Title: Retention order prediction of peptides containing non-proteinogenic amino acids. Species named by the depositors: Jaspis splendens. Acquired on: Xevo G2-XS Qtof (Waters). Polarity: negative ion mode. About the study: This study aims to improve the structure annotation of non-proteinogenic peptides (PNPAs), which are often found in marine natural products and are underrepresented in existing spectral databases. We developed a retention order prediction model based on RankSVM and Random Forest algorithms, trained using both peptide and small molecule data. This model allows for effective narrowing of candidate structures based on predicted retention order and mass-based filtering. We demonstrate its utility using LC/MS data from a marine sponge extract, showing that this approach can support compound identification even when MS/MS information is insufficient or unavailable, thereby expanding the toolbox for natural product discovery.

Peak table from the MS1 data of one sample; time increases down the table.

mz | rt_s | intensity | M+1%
116.924 | 277 | 2.4e2 | -
116.927 | 277 | 3.6e2 | -
729.832 | 277 | 3.6e2 | -
731.332 | 277 | 2.2e2 | 74
730.815 | 277 | 3.3e2 | -
708.867 | 277 | 2.7e2 | -
704.867 | 278 | 3.9e2 | -
1409.722 | 278 | 5.1e2 | -
730.319 | 278 | 4.5e2 | -
705.359 | 278 | 2.1e2 | -
737.841 | 278 | 3.3e2 | -
704.875 | 278 | 3.5e2 | -
737.821 | 278 | 4.6e2 | -
1424.730 | 279 | 4.1e2 | -
1522.665 | 279 | 3.3e2 | -
1521.681 | 279 | 3.1e2 | -
712.354 | 279 | 2.2e2 | -
1423.815 | 279 | 3.8e2 | -
712.373 | 279 | 5.4e2 | -
1409.711 | 279 | 3.0e2 | -
729.319 | 279 | 2.5e2 | -
1419.714 | 279 | 2.4e2 | -
1448.691 | 280 | 2.4e2 | -
738.355 | 280 | 2.4e2 | -
1448.199 | 280 | 4.4e2 | -
1418.706 | 280 | 2.6e2 | -
708.874 | 280 | 3.3e2 | -
1403.717 | 280 | 2.6e2 | -
1409.735 | 280 | 3.7e2 | -
736.861 | 280 | 2.8e2 | -
1521.712 | 280 | 2.3e2 | -
1520.681 | 281 | 4.8e2 | -
1522.689 | 281 | 3.8e2 | -
738.824 | 281 | 4.1e2 | 35
759.830 | 281 | 3.7e2 | -
708.855 | 281 | 3.4e2 | -
738.844 | 281 | 2.4e2 | -
1523.645 | 281 | 2.3e2 | -
1448.696 | 281 | 2.9e2 | 163
704.369 | 282 | 3.2e2 | -
